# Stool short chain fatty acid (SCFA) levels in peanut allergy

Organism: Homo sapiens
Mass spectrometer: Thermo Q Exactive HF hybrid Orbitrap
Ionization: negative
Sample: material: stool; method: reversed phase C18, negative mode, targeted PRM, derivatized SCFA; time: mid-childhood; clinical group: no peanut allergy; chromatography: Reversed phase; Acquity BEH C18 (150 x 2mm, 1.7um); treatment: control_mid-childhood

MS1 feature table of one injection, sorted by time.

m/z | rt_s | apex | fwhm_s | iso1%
358.1406 | 558 | 1.1e4 | 12 | -
185.0056 | 558 | 1.0e4 | 12 | -
152.0340 | 558 | 9.7e3 | 13 | -
398.8859 | 558 | 9.6e3 | 4 | -
344.1247 | 558 | 8.6e3 | 6 | -
215.0916 | 558 | 7.7e3 | 9 | -
199.9387 | 558 | 7.6e3 | 6 | -
273.9178 | 558 | 9.2e3 | 10 | -
334.0805 | 558 | 7.6e3 | 2 | -
182.8989 | 558 | 1.4e4 | 13 | -
433.8702 | 558 | 1.4e4 | 14 | -
324.8816 | 558 | 1.0e4 | 12 | -
315.1436 | 558 | 9.4e3 | 9 | -
345.9011 | 558 | 8.9e3 | 11 | -
365.8884 | 558 | 7.9e3 | 7 | -
209.0116 | 558 | 7.6e3 | 3 | -
196.9208 | 558 | 7.6e3 | 10 | -
176.8162 | 558 | 7.1e3 | 2 | -
163.9401 | 558 | 6.2e3 | 3 | -
237.1005 | 559 | 2.9e4 | 4 | -
282.1090 | 559 | 2.3e4 | 4 | -
255.8214 | 559 | 1.4e4 | 10 | -
249.9042 | 559 | 1.3e4 | 12 | -
318.8741 | 559 | 1.3e4 | 11 | -
297.1163 | 559 | 1.1e4 | 9 | -
297.9000 | 559 | 9.7e3 | 11 | -
385.1321 | 559 | 8.8e3 | 8 | -
201.1486 | 559 | 8.1e3 | 3 | -
228.9934 | 559 | 8.0e3 | 2 | -
182.9875 | 559 | 7.8e3 | 9 | -
330.8985 | 559 | 1.3e4 | 13 | -
156.8943 | 559 | 1.2e4 | 12 | -
449.0133 | 559 | 1.0e4 | 3 | -
350.0963 | 559 | 9.5e3 | 2 | -
283.9128 | 559 | 9.2e3 | 9 | -
159.9806 | 559 | 7.2e3 | 5 | -
332.9941 | 559 | 2.1e4 | 3 | -
304.0909 | 559 | 2.1e4 | 3 | -
273.1702 | 559 | 1.7e4 | 4 | -
334.9918 | 559 | 1.6e4 | 3 | -
361.1289 | 559 | 1.3e4 | 3 | -
433.0929 | 559 | 1.2e4 | 3 | -
361.2015 | 559 | 1.2e4 | 3 | -
226.1522 | 560 | 2.3e4 | 7 | -
383.1107 | 560 | 1.6e4 | 4 | -
176.9509 | 560 | 1.5e4 | 13 | -
162.8922 | 560 | 8.1e3 | 4 | -
425.1248 | 560 | 7.3e3 | 4 | -
228.9595 | 560 | 6.9e3 | 5 | -
162.9112 | 560 | 9.4e3 | 11 | -
187.9408 | 560 | 7.7e3 | 3 | -
459.8836 | 560 | 7.3e3 | 3 | -
257.8185 | 560 | 1.5e4 | 10 | -
290.8729 | 560 | 1.2e4 | 12 | -
427.8576 | 560 | 1.1e4 | 12 | -
297.2461 | 560 | 1.0e4 | 3 | -
386.8617 | 560 | 7.5e3 | 11 | -
174.9973 | 560 | 7.5e3 | 3 | -
411.1090 | 560 | 6.3e3 | 3 | -
203.0553 | 560 | 6.3e3 | 3 | -
199.8986 | 560 | 1.2e4 | 11 | -
425.0956 | 560 | 7.3e3 | 10 | -
241.8914 | 561 | 1.7e4 | 13 | -
209.8329 | 561 | 1.7e4 | 11 | -
314.8735 | 561 | 1.4e4 | 13 | -
429.8588 | 561 | 1.1e4 | 11 | -
307.8898 | 561 | 8.6e3 | 9 | -
190.9035 | 561 | 8.0e3 | 6 | -
363.8687 | 561 | 7.3e3 | 9 | -
189.9201 | 561 | 6.6e3 | 9 | -
156.0653 | 561 | 6.2e3 | 2 | -
254.9050 | 561 | 6.2e3 | 2 | -
259.1181 | 561 | 6.2e3 | 3 | -
271.1546 | 561 | 1.9e4 | 4 | -
343.8664 | 561 | 1.1e4 | 12 | -
242.8742 | 561 | 1.0e4 | 5 | -
292.9085 | 561 | 8.8e3 | 10 | -
223.9012 | 561 | 8.6e3 | 12 | -
187.8725 | 561 | 6.7e3 | 5 | -
266.9940 | 561 | 6.8e3 | 4 | -
165.8931 | 562 | 1.2e4 | 11 | -
209.0116 | 562 | 6.4e3 | 6 | -
168.9190 | 562 | 6.3e3 | 7 | -
321.1565 | 562 | 2.2e4 | 2 | -
349.9368 | 562 | 2.0e4 | 13 | -
297.2417 | 562 | 1.7e4 | 3 | -
217.9273 | 562 | 1.6e4 | 3 | -
167.8355 | 562 | 9.4e3 | 9 | -
325.8615 | 562 | 8.8e3 | 10 | -
219.9492 | 562 | 7.7e3 | 10 | -
388.8906 | 562 | 7.5e3 | 7 | -
215.9293 | 562 | 1.4e4 | 3 | -
395.1292 | 562 | 9.1e3 | 9 | -
328.1301 | 562 | 8.9e3 | 5 | -
493.1485 | 562 | 8.6e3 | 3 | -
402.1855 | 562 | 1.9e4 | 2 | -
342.2125 | 562 | 1.9e4 | 4 | -
250.8868 | 562 | 1.4e4 | 12 | -
233.9462 | 562 | 6.8e3 | 4 | -
228.9933 | 562 | 6.7e3 | 4 | -
212.9100 | 562 | 6.2e3 | 6 | -
267.8474 | 563 | 1.2e4 | 12 | -
313.1278 | 563 | 7.3e3 | 6 | -
415.1321 | 563 | 7.1e3 | 2 | -
371.1891 | 563 | 1.1e4 | 7 | -
212.1000 | 563 | 7.1e3 | 8 | -
445.0719 | 563 | 3.0e4 | 3 | -
375.8771 | 563 | 1.3e4 | 10 | -
250.9641 | 563 | 1.1e4 | 11 | -
309.8790 | 563 | 1.1e4 | 11 | -
450.1173 | 563 | 7.7e3 | 7 | -
263.8888 | 563 | 6.7e3 | 9 | -
328.8938 | 563 | 6.7e3 | 7 | -
297.0613 | 563 | 2.0e4 | 18 | -
467.0537 | 563 | 1.1e4 | 2 | -
301.9175 | 563 | 1.1e4 | 12 | -
477.0099 | 563 | 9.5e3 | 2 | -
461.0370 | 563 | 7.4e3 | 2 | -
425.1246 | 563 | 6.4e3 | 6 | -
187.9408 | 564 | 6.8e3 | 4 | -
332.0762 | 564 | 1.8e4 | 3 | -
449.0147 | 564 | 8.7e3 | 2 | -
162.0184 | 564 | 8.3e3 | 4 | -
209.9345 | 564 | 7.3e3 | 8 | -
385.9383 | 564 | 6.9e3 | 2 | -
435.0431 | 564 | 9.4e3 | 2 | -
423.0986 | 564 | 2.1e4 | 10 | -
322.8862 | 564 | 1.3e4 | 13 | -
358.8602 | 564 | 1.1e4 | 11 | -
252.9960 | 564 | 1.1e4 | 11 | -
411.1453 | 564 | 9.0e3 | 10 | -
199.0966 | 564 | 7.1e3 | 11 | -
261.8504 | 565 | 1.7e4 | 12 | -
339.1265 | 565 | 1.4e4 | 13 | -
293.8845 | 565 | 1.4e4 | 11 | -
208.0606 | 565 | 1.3e4 | 12 | -
356.1145 | 565 | 1.3e4 | 11 | -
391.8961 | 565 | 1.1e4 | 11 | -
285.1702 | 565 | 9.3e3 | 3 | -
243.9555 | 565 | 9.2e3 | 9 | -
320.9031 | 565 | 8.7e3 | 11 | -
329.8378 | 565 | 8.1e3 | 8 | -
265.8504 | 565 | 2.0e4 | 11 | -
168.0290 | 565 | 1.5e4 | 13 | -
265.8894 | 565 | 1.5e4 | 14 | -
154.9174 | 565 | 1.2e4 | 13 | -
241.8817 | 565 | 1.1e4 | 5 | -
284.9242 | 565 | 9.9e3 | 5 | -
369.1735 | 565 | 7.5e3 | 4 | -
326.9031 | 566 | 1.3e4 | 11 | -
171.0263 | 566 | 9.8e3 | 13 | -
430.8597 | 566 | 9.3e3 | 6 | -
340.2026 | 566 | 7.4e3 | 10 | -
337.2015 | 566 | 1.7e4 | 4 | -
247.9230 | 566 | 1.2e4 | 10 | -
190.9462 | 566 | 1.2e4 | 11 | -
187.8725 | 566 | 9.4e3 | 3 | -
395.1502 | 566 | 8.7e3 | 4 | -
325.9004 | 566 | 8.1e3 | 11 | -
153.8673 | 566 | 6.8e3 | 2 | -
163.8961 | 566 | 3.0e4 | 11 | -
262.9111 | 566 | 2.6e4 | 14 | -
352.9115 | 566 | 7.5e3 | 2 | -
187.1329 | 566 | 6.2e3 | 2 | -
336.0751 | 566 | 2.5e4 | 3 | -
439.1400 | 566 | 1.8e4 | 5 | -
328.1662 | 566 | 9.0e3 | 7 | -
197.9221 | 566 | 7.0e3 | 4 | -
339.9080 | 566 | 6.5e3 | 4 | -
338.0720 | 566 | 6.4e3 | 2 | -
383.2069 | 567 | 2.1e4 | 4 | -
339.1629 | 567 | 9.5e3 | 11 | -
329.1597 | 567 | 8.3e3 | 5 | -
396.9890 | 567 | 8.0e3 | 1 | -
436.0733 | 567 | 6.9e3 | 2 | -
475.1765 | 567 | 9.4e3 | 2 | -
209.9182 | 567 | 8.5e3 | 11 | -
325.2881 | 567 | 6.7e3 | 8 | -
160.9342 | 568 | 1.8e4 | 12 | -
323.1680 | 568 | 1.0e4 | 12 | -
491.0858 | 568 | 8.4e3 | 11 | -
218.9694 | 568 | 7.1e3 | 8 | -
182.9204 | 568 | 6.7e3 | 6 | -
179.9016 | 568 | 6.4e3 | 3 | -
227.1281 | 568 | 1.7e4 | 3 | -
224.9983 | 568 | 1.6e4 | 5 | -
328.1828 | 568 | 1.3e4 | 9 | -
229.1437 | 568 | 9.6e3 | 4 | -
385.1393 | 568 | 8.8e3 | 11 | -
462.1620 | 568 | 8.7e3 | 9 | -
185.0420 | 568 | 8.2e3 | 5 | -
200.9971 | 568 | 7.3e3 | 2 | -
154.9949 | 568 | 6.1e3 | 6 | -
242.8736 | 569 | 1.3e4 | 2 | -
327.0432 | 569 | 1.2e4 | 3 | -
423.1452 | 569 | 1.2e4 | 3 | -
291.8833 | 569 | 1.1e4 | 12 | -
176.8161 | 569 | 7.6e3 | 4 | -
493.1482 | 569 | 1.2e4 | 2 | -
257.1390 | 569 | 2.5e4 | 3 | -
325.1474 | 569 | 1.7e4 | 7 | -
319.0483 | 570 | 2.5e4 | 5 | -
371.2009 | 570 | 1.8e4 | 4 | -
382.0493 | 570 | 1.7e4 | 2 | -
339.0473 | 570 | 2.5e4 | 4 | -
339.0182 | 570 | 2.4e4 | 3 | -
278.0928 | 570 | 2.4e4 | 4 | -
376.0128 | 570 | 2.2e4 | 4 | -
174.9961 | 570 | 1.9e4 | 10 | -
208.0718 | 570 | 1.5e4 | 15 | -
152.0452 | 571 | 3.0e4 | 4 | -
277.0141 | 571 | 2.5e4 | 3 | -
199.9353 | 571 | 2.4e4 | 5 | -
415.0423 | 571 | 2.2e4 | 4 | -
277.1786 | 571 | 1.9e4 | 4 | -
455.1416 | 571 | 1.8e4 | 5 | -
315.1383 | 571 | 2.8e4 | 4 | -
380.0502 | 571 | 2.8e4 | 2 | -
297.0601 | 571 | 2.4e4 | 8 | -
304.0907 | 571 | 2.2e4 | 4 | -
333.0149 | 571 | 2.1e4 | 5 | -
223.1271 | 571 | 2.1e4 | 3 | -
421.1030 | 571 | 2.0e4 | 3 | -
174.9139 | 571 | 1.9e4 | 7 | -
486.1735 | 571 | 2.2e4 | 3 | -
357.1851 | 571 | 1.6e4 | 4 | -
150.9455 | 571 | 1.1e4 | 5 | -
321.0463 | 572 | 2.7e4 | 5 | -
442.0032 | 572 | 2.6e4 | 5 | -
334.9107 | 572 | 2.0e4 | 2 | -
294.9144 | 572 | 1.5e4 | 8 | -
354.1184 | 572 | 3.0e4 | 4 | -
298.9425 | 572 | 2.0e4 | 1 | -
340.0081 | 572 | 2.0e4 | 3 | -
173.1171 | 572 | 2.4e4 | 10 | -
179.9015 | 572 | 1.2e4 | 2 | -
356.9232 | 573 | 1.5e4 | 2 | -
344.1247 | 573 | 1.0e4 | 2 | -
298.1519 | 573 | 1.8e4 | 2 | -
464.8776 | 573 | 1.3e4 | 2 | -
168.0289 | 573 | 1.8e4 | 3 | -
200.9322 | 573 | 1.5e4 | 12 | -
432.8642 | 573 | 1.2e4 | 2 | -
313.1389 | 573 | 9.4e3 | 3 | -
429.1520 | 573 | 1.4e4 | 1 | -
332.9941 | 573 | 1.3e4 | 2 | -
279.0844 | 573 | 1.2e4 | 2 | -
345.9010 | 573 | 9.2e3 | 27 | -
196.9429 | 573 | 8.7e3 | 73 | -
324.8816 | 574 | 1.0e4 | 81 | -
187.9408 | 574 | 7.7e3 | 9 | -
367.9059 | 574 | 6.6e3 | 4 | -
199.8985 | 574 | 1.4e4 | 14 | -
313.1276 | 574 | 8.3e3 | 6 | -
190.9035 | 574 | 6.7e3 | 3 | -
329.1257 | 574 | 2.6e4 | 3 | -
314.1507 | 574 | 1.9e4 | 5 | -
394.8907 | 574 | 8.6e3 | 23 | -
398.8857 | 574 | 8.1e3 | 4 | -
181.9308 | 574 | 7.6e3 | 2 | -
365.8884 | 574 | 7.0e3 | 2 | -
297.2439 | 574 | 2.1e4 | 13 | -
178.8142 | 574 | 7.4e3 | 6 | -
156.0653 | 574 | 7.1e3 | 4 | -
342.9468 | 574 | 7.0e3 | 3 | -
257.1751 | 575 | 7.6e3 | 5 | -
186.1124 | 575 | 6.8e3 | 4 | -
287.1284 | 575 | 6.7e3 | 2 | -
336.1752 | 575 | 1.6e4 | 4 | -
242.1471 | 575 | 1.7e4 | 9 | -
325.2877 | 575 | 9.7e3 | 3 | -
356.1248 | 575 | 6.1e3 | 3 | -
450.1174 | 576 | 7.3e3 | 2 | -
385.1320 | 576 | 7.0e3 | 5 | -
212.1000 | 576 | 6.2e3 | 3 | -
362.8746 | 576 | 1.2e4 | 7 | -
248.8992 | 576 | 1.1e4 | 36 | -
218.9335 | 577 | 8.5e3 | 24 | -
363.1242 | 577 | 7.9e3 | 7 | -
195.0401 | 577 | 7.4e3 | 7 | -
203.0553 | 577 | 7.2e3 | 4 | -
242.1754 | 577 | 6.6e3 | 6 | -
271.1546 | 577 | 6.6e3 | 7 | -
323.1494 | 577 | 1.3e4 | 5 | -
190.9462 | 577 | 1.2e4 | 26 | -
316.8961 | 577 | 7.4e3 | 27 | -
197.1537 | 577 | 1.6e4 | 9 | -
180.9289 | 577 | 9.2e3 | 14 | -
219.8617 | 577 | 7.0e3 | 2 | -
319.8884 | 577 | 6.2e3 | 2 | -
234.1573 | 577 | 6.1e3 | 10 | -
345.1546 | 577 | 1.9e4 | 5 | -
309.1314 | 577 | 1.1e4 | 7 | -
308.1557 | 577 | 9.8e3 | 14 | -
269.1389 | 577 | 9.5e3 | 6 | -
336.1560 | 577 | 7.3e3 | 2 | -
171.9795 | 578 | 9.9e3 | 3 | -
444.8902 | 578 | 7.9e3 | 10 | -
464.8776 | 578 | 7.0e3 | 13 | -
297.2438 | 578 | 2.0e4 | 3 | -
261.0986 | 578 | 1.5e4 | 3 | -
423.1453 | 578 | 1.1e4 | 10 | -
307.1044 | 578 | 1.3e4 | 3 | -
318.0612 | 578 | 7.5e3 | 4 | -
259.1909 | 578 | 6.7e3 | 5 | -
239.1279 | 579 | 2.8e4 | 7 | -
437.8477 | 579 | 7.5e3 | 6 | -
183.0263 | 579 | 6.5e3 | 2 | -
169.0494 | 579 | 6.2e3 | 5 | -
356.1612 | 579 | 1.6e4 | 15 | -
283.9127 | 579 | 1.0e4 | 27 | -
363.8687 | 579 | 9.3e3 | 21 | -
380.1587 | 579 | 6.6e3 | 4 | -
320.9031 | 579 | 8.9e3 | 64 | -
254.9050 | 579 | 7.7e3 | 9 | -
268.1913 | 580 | 8.8e3 | 3 | -
316.9054 | 580 | 7.3e3 | 9 | -
357.1542 | 580 | 7.2e3 | 6 | -
401.1219 | 580 | 7.1e3 | 9 | -
329.2326 | 580 | 1.5e4 | 4 | -
212.9100 | 580 | 8.2e3 | 11 | -
174.0008 | 580 | 7.0e3 | 10 | -
265.9100 | 580 | 6.2e3 | 8 | -
235.8614 | 580 | 7.6e3 | 7 | -
320.8701 | 580 | 6.1e3 | 4 | -
318.0917 | 581 | 2.7e4 | 3 | -
440.1317 | 581 | 2.4e4 | 3 | -
336.1560 | 581 | 1.4e4 | 3 | -
309.0989 | 581 | 1.0e4 | 2 | -
476.1083 | 581 | 9.5e3 | 3 | -
381.0873 | 581 | 8.0e3 | 3 | -
398.8856 | 581 | 6.1e3 | 4 | -
369.9049 | 581 | 7.5e3 | 10 | -
310.1557 | 581 | 6.9e3 | 11 | -
445.0830 | 581 | 6.6e3 | 5 | -
190.9035 | 581 | 6.2e3 | 4 | -
315.0729 | 582 | 2.5e4 | 3 | -
181.0858 | 582 | 1.8e4 | 10 | -
331.1908 | 582 | 7.3e3 | 2 | -
274.8851 | 582 | 6.5e3 | 7 | -
362.8747 | 582 | 1.4e4 | 36 | -
228.9933 | 582 | 6.8e3 | 10 | -
333.1347 | 582 | 2.7e4 | 18 | -
402.1460 | 582 | 1.8e4 | 3 | -
252.8828 | 582 | 6.7e3 | 3 | -
212.1000 | 582 | 6.5e3 | 1 | -
162.0184 | 582 | 6.3e3 | 3 | -
160.8407 | 582 | 6.2e3 | 13 | -
253.9544 | 582 | 9.1e3 | 29 | -
235.9901 | 582 | 7.4e3 | 10 | -
243.9554 | 582 | 6.8e3 | 13 | -
383.1336 | 582 | 6.4e3 | 9 | -
271.1546 | 582 | 6.3e3 | 1 | -
171.1015 | 582 | 6.2e3 | 4 | -
411.1451 | 583 | 1.4e4 | 4 | -
460.0853 | 583 | 1.2e4 | 30 | -
344.1248 | 583 | 8.2e3 | 3 | -
389.8909 | 583 | 6.3e3 | 9 | -
280.9376 | 583 | 6.1e3 | 2 | -
311.0954 | 583 | 8.7e3 | 7 | -
288.9140 | 583 | 6.8e3 | 7 | -
283.0851 | 583 | 1.0e4 | 59 | -
371.1890 | 584 | 2.1e4 | 4 | -
227.1280 | 584 | 1.8e4 | 7 | -
431.2279 | 584 | 9.3e3 | 3 | -
390.9007 | 584 | 6.7e3 | 3 | -
290.9027 | 584 | 6.2e3 | 6 | -
189.9200 | 584 | 6.8e3 | 10 | -
169.8325 | 584 | 9.0e3 | 15 | -
325.9003 | 584 | 8.3e3 | 5 | -
342.9469 | 584 | 6.6e3 | 5 | -
336.8553 | 584 | 6.4e3 | 2 | -
255.0364 | 585 | 1.1e4 | 3 | -
261.8918 | 585 | 1.0e4 | 31 | -
285.1702 | 585 | 8.8e3 | 9 | -
229.9003 | 585 | 6.8e3 | 3 | -
313.1279 | 585 | 6.8e3 | 2 | -
218.9694 | 585 | 6.8e3 | 6 | -
459.8834 | 585 | 6.2e3 | 5 | -
426.8474 | 585 | 8.1e3 | 11 | -
392.8690 | 585 | 6.6e3 | 4 | -
434.1304 | 585 | 2.4e4 | 24 | -
187.8725 | 585 | 7.9e3 | 10 | -
425.1089 | 585 | 7.0e3 | 3 | -
187.1328 | 585 | 7.0e3 | 4 | -
209.0116 | 585 | 6.8e3 | 10 | -
162.8922 | 585 | 6.5e3 | 5 | -
212.0191 | 585 | 6.2e3 | 2 | -
174.9135 | 585 | 1.5e4 | 5 | -
182.9874 | 585 | 8.6e3 | 21 | -
235.8611 | 585 | 7.8e3 | 10 | -
214.1439 | 585 | 6.4e3 | 4 | -
369.1734 | 586 | 7.8e3 | 12 | -
159.9806 | 586 | 7.7e3 | 13 | -
325.2907 | 586 | 6.6e3 | 3 | -
228.9594 | 586 | 6.5e3 | 25 | -
174.9972 | 586 | 7.6e3 | 3 | -
360.1720 | 586 | 2.0e4 | 3 | -
203.0553 | 586 | 8.7e3 | 10 | -
285.0471 | 586 | 8.7e3 | 2 | -
